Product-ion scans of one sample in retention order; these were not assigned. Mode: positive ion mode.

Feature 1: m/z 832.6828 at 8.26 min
#m/z	Relative
184.072	4
264.269	2
265.270	3
266.276	2
631.621	2
632.622	5
633.629	5
634.632	7
635.590	2
649.633	2
650.631	6
651.638	5
652.642	9
670.659	2
689.642	34
774.628	2
812.678	2
813.673	1
813.697	1
814.691	58
815.659	1
832.680	100

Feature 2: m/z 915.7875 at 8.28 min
#m/z	Relative
88.112	3
184.075	1
264.268	1
630.618	2
632.628	1
648.624	5
650.644	1
732.598	3
794.678	2
794.711	1
795.685	2
810.676	19
812.681	1
812.719	1
813.686	2
815.689	1
828.684	5
842.650	1
856.562	1
856.598	2
857.679	4
915.787	100

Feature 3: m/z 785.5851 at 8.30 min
#m/z	Relative
184.073	10
339.290	10
340.294	10
367.324	3
390.279	47
391.279	37
392.294	4
393.297	4
393.335	13
394.338	14
395.351	81
396.356	100
421.369	4
422.373	4
446.342	5
447.339	8
518.363	4
519.362	6
605.600	5
643.603	6
644.607	65
767.647	20

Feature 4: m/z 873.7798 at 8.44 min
#m/z	Relative
184.073	14
676.654	2
688.627	8
694.667	5
797.691	1
815.698	100
856.721	5

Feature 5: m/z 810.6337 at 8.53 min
#m/z	Relative
184.072	2
252.265	1
264.268	5
282.280	1
391.318	1
392.290	4
419.349	10
421.368	1
423.384	1
542.354	1
612.603	3
614.606	1
627.527	1
630.615	12
632.646	1
648.627	3
661.613	1
669.621	5
751.527	1
792.667	19
810.646	100

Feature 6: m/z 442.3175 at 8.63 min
#m/z	Relative
86.096	2
124.994	3
163.015	1
293.170	8
293.195	3
294.186	4
321.209	100
322.187	1
322.218	49
379.291	12
379.312	4
380.294	8
380.305	9
407.332	2
442.320	60

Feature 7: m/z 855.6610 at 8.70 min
#m/z	Relative
184.073	16
658.648	1
661.614	2
675.666	1
683.594	7
713.639	2
714.646	23
796.589	1
807.589	11
837.704	2
838.709	2
839.692	1
843.732	1
844.676	100
845.683	4

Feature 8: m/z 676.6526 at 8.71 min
#m/z	Relative
252.270	2
264.267	12
280.300	1
282.279	1
292.302	2
412.416	3
578.524	2
640.665	1
646.633	2
646.651	3
658.643	15
674.492	1
676.652	100

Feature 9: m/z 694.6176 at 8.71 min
#m/z	Relative
252.267	2
263.235	5
264.266	13
381.305	2
395.316	34
397.331	60
407.316	5
409.329	9
421.332	72
423.347	35
435.346	4
521.439	2
561.486	2
561.509	3
575.502	100
579.529	34
589.517	10
603.538	2
646.648	4
658.647	18
676.656	79
677.584	5

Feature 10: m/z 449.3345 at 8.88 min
#m/z	Relative
59.063	49
124.996	1
236.989	2
321.201	5
321.215	1
322.220	5
336.190	4
393.304	1
449.336	100

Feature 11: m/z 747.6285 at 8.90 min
#m/z	Relative
184.071	71
185.076	8
310.309	68
311.251	4
311.313	81
339.286	51
340.293	61
341.300	7
342.288	5
573.488	4
574.469	5
574.496	14
605.534	6
606.551	100
632.565	10
649.510	7
649.545	5
729.557	5
729.574	5
745.215	10

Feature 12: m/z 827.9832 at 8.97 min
#m/z	Relative
184.074	100
265.276	7
549.479	6
571.458	11
571.482	9
599.504	8
629.616	9
647.594	9
647.637	16
648.632	6
664.618	11
666.635	13
686.627	10
768.581	9
788.640	11
792.696	8
809.641	9
809.697	85
810.641	5
810.696	22
825.030	5
825.075	5

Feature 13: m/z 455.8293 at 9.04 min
#m/z	Relative
86.093	2
125.006	1
162.949	1
163.019	3
166.066	4
184.073	2
321.209	100
339.213	1
407.314	7
407.335	2
455.833	47

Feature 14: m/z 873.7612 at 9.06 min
#m/z	Relative
125.000	7
184.073	100
185.075	38
609.468	6
870.926	30

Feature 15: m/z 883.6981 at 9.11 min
#m/z	Relative
184.073	8
689.644	2
711.625	5
835.610	11
872.708	100
873.709	5
883.697	26

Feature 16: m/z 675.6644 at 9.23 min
#m/z	Relative
360.352	23
640.627	100
658.638	4
675.665	11

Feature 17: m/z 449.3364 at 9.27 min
#m/z	Relative
59.063	43
59.083	1
321.206	2
368.338	3
449.339	100

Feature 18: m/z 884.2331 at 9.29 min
#m/z	Relative
184.073	15
185.078	1
504.340	4
590.456	2
689.643	2
711.618	3
711.642	2
712.628	2
743.664	2
743.713	1
835.617	6
835.651	1
836.613	8
872.698	100
873.704	92
874.707	1
874.728	2

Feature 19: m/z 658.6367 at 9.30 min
#m/z	Relative
360.351	14
640.626	100
658.644	17

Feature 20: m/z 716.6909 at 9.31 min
#m/z	Relative
59.062	17
155.011	1
280.298	1
293.283	1
314.280	1
339.294	4
356.981	1
378.265	1
378.280	2
575.492	2
575.507	1
575.533	2
575.551	1
601.518	17
638.652	1
698.542	1
699.415	2
699.486	2
699.598	1
716.691	100

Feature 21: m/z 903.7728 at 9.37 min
#m/z	Relative
59.063	1
184.072	5
185.072	1
602.515	1
603.531	4
604.539	6
632.532	1
717.672	1
718.680	5
816.646	1
844.682	5
845.679	72
858.689	1
894.690	1
895.668	1
895.710	1
903.763	100

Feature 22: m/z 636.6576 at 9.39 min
#m/z	Relative
264.269	1
268.299	15
286.312	2
301.142	1
368.388	6
618.572	1
618.586	1
618.656	21
619.629	2
619.647	1
636.660	100

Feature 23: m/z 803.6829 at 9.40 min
#m/z	Relative
59.063	2
184.073	6
185.072	1
339.288	1
340.279	1
366.375	2
413.265	23
473.327	1
532.446	2
547.453	1
548.475	1
623.598	1
641.650	1
662.616	13
688.628	7
745.539	1
760.526	1
785.629	2
785.683	2
786.611	1
801.125	1
803.678	100

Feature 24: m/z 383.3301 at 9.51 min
#m/z	Relative
81.072	1
103.133	1
135.112	1
175.109	1
257.195	1
300.184	1
301.142	81
301.231	2
365.321	2
383.331	100

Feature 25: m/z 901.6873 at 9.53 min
#m/z	Relative
184.073	29
185.077	6
601.516	11
602.527	15
603.547	3
604.532	7
604.555	6
711.637	6
715.662	4
716.660	15
725.633	7
835.631	7
849.639	9
884.786	6
886.725	10
886.779	5
894.690	100
895.730	4

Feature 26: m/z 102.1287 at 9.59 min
#m/z	Relative
57.072	2
58.068	6
60.047	80
60.083	30
61.067	1
74.098	3
84.081	2
102.127	100

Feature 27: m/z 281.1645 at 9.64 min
#m/z	Relative
57.075	1
65.041	1
121.029	4
122.033	3
123.033	3
149.023	49
150.026	88
151.028	100
198.126	1
205.085	4
206.091	9
207.092	22
281.166	24

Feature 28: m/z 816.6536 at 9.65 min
#m/z	Relative
184.073	11
209.189	1
237.222	2
263.236	4
283.227	1
311.258	2
337.272	1
517.425	8
519.440	90
521.457	7
543.441	2
545.456	100
547.471	6
549.485	1
571.474	6
573.487	98
575.502	10
599.503	8
601.521	6
781.664	5
799.683	31
814.096	2

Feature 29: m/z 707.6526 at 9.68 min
#m/z	Relative
184.072	17
185.075	4
205.189	1
339.286	25
351.358	1
425.394	37
429.245	9
587.542	1
592.529	3
592.557	3
603.532	2
609.514	2
648.560	5
687.423	1
689.585	1
689.643	100
689.701	8
690.561	2
707.644	52

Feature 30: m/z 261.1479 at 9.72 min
#m/z	Relative
88.125	4
98.976	100
99.978	21
140.002	10
141.004	32
159.031	47
159.999	26
160.034	21
200.019	6
201.024	35
201.064	18
219.049	6

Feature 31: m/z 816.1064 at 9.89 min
#m/z	Relative
124.999	2
184.073	100
185.076	3
543.441	2
549.486	3
551.509	2
635.652	2
653.646	2
797.685	5
798.716	2
813.116	2
813.146	2

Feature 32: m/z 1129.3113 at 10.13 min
#m/z	Relative
207.032	1
221.082	2
222.084	1
281.054	2
282.050	1
295.101	1
341.016	1
355.070	6
356.067	3
429.087	6
430.090	3
503.105	2
504.106	1
628.587	1
851.691	2
851.717	4
1110.905	1
1110.962	9
1111.943	1
1111.974	1
1112.289	3
1129.318	100

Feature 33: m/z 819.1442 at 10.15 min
#m/z	Relative
184.071	61
237.218	4
519.424	6
519.437	8
521.443	5
521.464	27
523.464	9
545.461	15
547.469	100
548.477	17
549.492	47
551.502	19
573.486	14
573.528	7
575.477	5
575.499	19
575.521	17
577.534	8
633.556	5
633.583	10
634.594	24
760.591	6

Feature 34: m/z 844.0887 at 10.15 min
#m/z	Relative
124.998	2
184.073	100
523.478	9
545.455	6
545.481	1
547.468	8
548.471	3
551.476	1
562.441	1
571.479	10
573.487	16
575.499	7
577.511	13
577.534	9
599.509	1
659.605	16
689.642	2
827.709	10
835.741	2
840.996	2
841.988	4
842.012	4

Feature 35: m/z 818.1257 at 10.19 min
#m/z	Relative
184.072	100
185.074	17
186.074	7
339.297	6
535.473	2
547.484	7
573.481	2
575.523	10
633.570	6
633.591	5
633.614	4
801.691	6

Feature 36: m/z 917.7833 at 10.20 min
#m/z	Relative
88.113	100
89.117	11
851.709	2
914.908	3

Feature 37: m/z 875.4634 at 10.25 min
#m/z	Relative
184.073	4
263.235	3
573.487	10
574.491	41
575.497	81
576.504	98
577.510	100
578.515	59
579.525	17
580.528	9
599.504	8
600.507	36
601.511	67
602.518	62
603.525	55
604.530	32
690.646	13
839.736	3
840.742	6
857.753	24
858.757	47
872.983	3

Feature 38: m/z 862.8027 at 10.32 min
#m/z	Relative
561.486	24
562.491	75
563.496	100
564.504	87
565.510	95
574.485	14
575.499	44
576.506	73
577.508	90
578.521	7
579.529	6
587.507	14
588.507	58
589.510	84
590.526	44
591.524	60
601.524	9
602.520	45
603.526	54
605.542	7
827.742	6
845.746	42

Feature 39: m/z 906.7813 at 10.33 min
#m/z	Relative
102.128	100
624.494	5
903.852	3
904.740	4

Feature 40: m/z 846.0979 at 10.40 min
#m/z	Relative
124.998	5
184.071	100
185.075	17
547.461	9
547.480	10
548.468	9
549.484	13
549.507	5
573.484	20
574.484	7
575.504	29
601.506	5
660.594	10
661.571	3
661.610	34
661.656	4
704.665	7
785.699	4
842.999	4

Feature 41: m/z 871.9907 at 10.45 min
#m/z	Relative
184.073	100
185.073	8
573.487	6
574.484	6
575.508	7
599.502	6
601.509	4
686.615	6
687.618	5

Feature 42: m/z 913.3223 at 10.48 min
#m/z	Relative
591.536	1
592.539	1
607.853	2
608.860	26
609.867	29
610.873	26
611.878	18
612.882	11
613.891	5
614.894	1
905.758	1
910.397	1
913.321	100

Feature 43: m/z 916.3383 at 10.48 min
#m/z	Relative
609.877	1
610.873	9
611.879	63
612.886	58
613.891	28
614.895	4
913.423	1
916.340	100

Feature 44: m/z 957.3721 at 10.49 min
#m/z	Relative
59.063	4
74.098	1
184.073	1
610.855	1
611.876	2
612.873	1
612.892	1
613.885	1
614.898	1
626.513	2
870.674	1
953.737	1
957.366	100

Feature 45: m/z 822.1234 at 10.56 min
#m/z	Relative
312.260	3
314.277	1
521.476	7
522.444	7
522.472	3
523.466	22
524.453	5
547.457	5
547.479	13
548.475	28
548.497	5
549.491	100
550.487	68
551.500	28
551.524	3
551.546	9
575.492	16
576.505	38
576.533	4
576.557	4
577.525	22

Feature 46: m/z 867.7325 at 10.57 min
#m/z	Relative
59.062	17
184.070	8
549.507	6
551.506	100
552.493	4
577.522	5
593.539	10
599.501	4
682.588	6
808.593	7

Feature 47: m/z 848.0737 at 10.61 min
#m/z	Relative
184.074	22
547.468	20
548.470	41
549.487	46
549.522	7
550.480	21
550.500	20
551.495	12
573.490	24
574.474	24
574.500	14
575.506	100
576.506	85
577.492	6
577.514	11
602.533	13
662.614	26
663.628	10
760.600	6
829.840	6
830.741	22
844.991	5

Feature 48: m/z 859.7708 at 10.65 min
#m/z	Relative
184.073	6
185.078	1
265.254	1
339.294	1
549.484	1
575.511	2
577.517	33
579.537	2
602.518	1
603.536	18
605.547	1
841.764	2
859.764	100

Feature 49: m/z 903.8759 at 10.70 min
#m/z	Relative
263.236	2
265.252	4
266.255	2
339.290	3
340.293	2
575.503	6
576.507	10
577.519	6
578.521	10
601.518	27
602.522	43
603.532	76
604.536	100
605.550	25
606.551	41
629.549	8
630.553	18
631.564	2
632.568	5
868.780	4
886.794	28
900.939	5

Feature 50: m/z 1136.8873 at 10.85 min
#m/z	Relative
339.296	1
412.262	1
459.246	4
502.289	41
577.518	1
579.534	1
605.553	1
606.606	1
606.631	1
624.625	6
634.645	1
652.659	5
750.539	30
1119.032	1
1133.312	1
1136.892	100

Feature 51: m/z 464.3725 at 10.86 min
#m/z	Relative
74.098	83
88.110	6
207.038	6
223.061	3
343.003	3
343.025	11
376.361	16
431.084	16
447.107	14
447.138	7
447.344	7
464.378	100

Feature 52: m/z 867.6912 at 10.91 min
#m/z	Relative
253.253	5
254.257	2
327.289	2
328.293	1
577.690	2
578.690	3
579.533	86
580.537	100
581.923	1
582.120	6
582.481	2
865.049	4

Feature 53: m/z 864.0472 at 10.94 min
#m/z	Relative
535.521	2
549.484	2
562.535	3
563.538	46
564.540	100
566.554	2
576.502	3
577.516	11
578.519	20
589.550	37
590.556	80
591.558	2
591.586	2
592.566	8
592.599	2
603.518	3
604.519	3
604.546	7
606.554	2
618.593	4
804.615	2
846.798	30

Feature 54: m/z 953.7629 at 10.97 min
#m/z	Relative
601.505	3
837.679	2
846.524	2
868.768	2
871.769	100
895.680	6
895.706	7
936.825	2

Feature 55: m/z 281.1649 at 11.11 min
#m/z	Relative
65.040	1
121.028	3
122.032	4
123.034	2
149.023	55
150.026	70
151.027	100
205.086	3
206.087	6
207.090	16
281.166	24

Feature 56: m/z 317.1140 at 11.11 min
#m/z	Relative
256.961	2
257.150	2
317.116	100

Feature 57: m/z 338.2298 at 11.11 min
#m/z	Relative
59.062	100
60.058	4
60.083	55
83.088	8
86.101	7
88.111	18
97.105	7
111.116	8
121.105	4
135.113	6
149.021	17
149.061	4
149.130	18
155.087	5
171.143	10
194.092	5
279.159	18
296.192	9
303.194	10
303.300	16
321.269	3
321.315	23

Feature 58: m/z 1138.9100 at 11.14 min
#m/z	Relative
339.289	1
414.270	1
459.245	3
502.290	37
752.555	27
1138.911	100

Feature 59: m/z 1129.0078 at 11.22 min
#m/z	Relative
261.218	2
547.466	1
549.500	2
573.493	12
575.506	5
577.511	10
599.500	6
601.519	3
603.530	5
829.735	5
837.718	1
855.740	22
855.782	2
857.715	1
857.772	1
951.852	1
977.912	1
977.957	1
1111.963	1
1111.982	1
1112.185	1
1129.005	100

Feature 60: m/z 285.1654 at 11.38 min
#m/z	Relative
88.112	2
142.084	6
155.032	19
159.077	2
165.004	5
173.041	3
181.015	7
183.950	2
184.100	5
201.124	5
201.162	1
224.998	3
225.053	4
225.112	2
226.996	17
229.107	9
243.132	5
249.187	3
250.144	2
267.201	4
268.141	2
285.167	100

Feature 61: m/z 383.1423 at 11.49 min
#m/z	Relative
300.191	1
301.140	100
301.210	1
365.320	1
383.142	11

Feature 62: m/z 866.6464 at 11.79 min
#m/z	Relative
579.532	13
661.611	1
681.580	1
683.592	4
784.573	1
806.594	1
807.586	6
866.658	100

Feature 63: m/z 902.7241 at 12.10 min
#m/z	Relative
184.073	2
575.505	1
601.519	8
602.521	6
603.532	100
604.537	3
605.547	9
629.548	2
717.675	3
844.677	9
885.790	7
899.927	2
902.716	22

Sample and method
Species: Mus musculus
Study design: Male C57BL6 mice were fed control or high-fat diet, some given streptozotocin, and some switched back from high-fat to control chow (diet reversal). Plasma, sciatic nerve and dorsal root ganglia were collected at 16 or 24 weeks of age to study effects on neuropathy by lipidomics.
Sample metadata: time: 16 weeks of age; treatment: control diet; material: sciatic nerve; strain: C57BL/6
Project: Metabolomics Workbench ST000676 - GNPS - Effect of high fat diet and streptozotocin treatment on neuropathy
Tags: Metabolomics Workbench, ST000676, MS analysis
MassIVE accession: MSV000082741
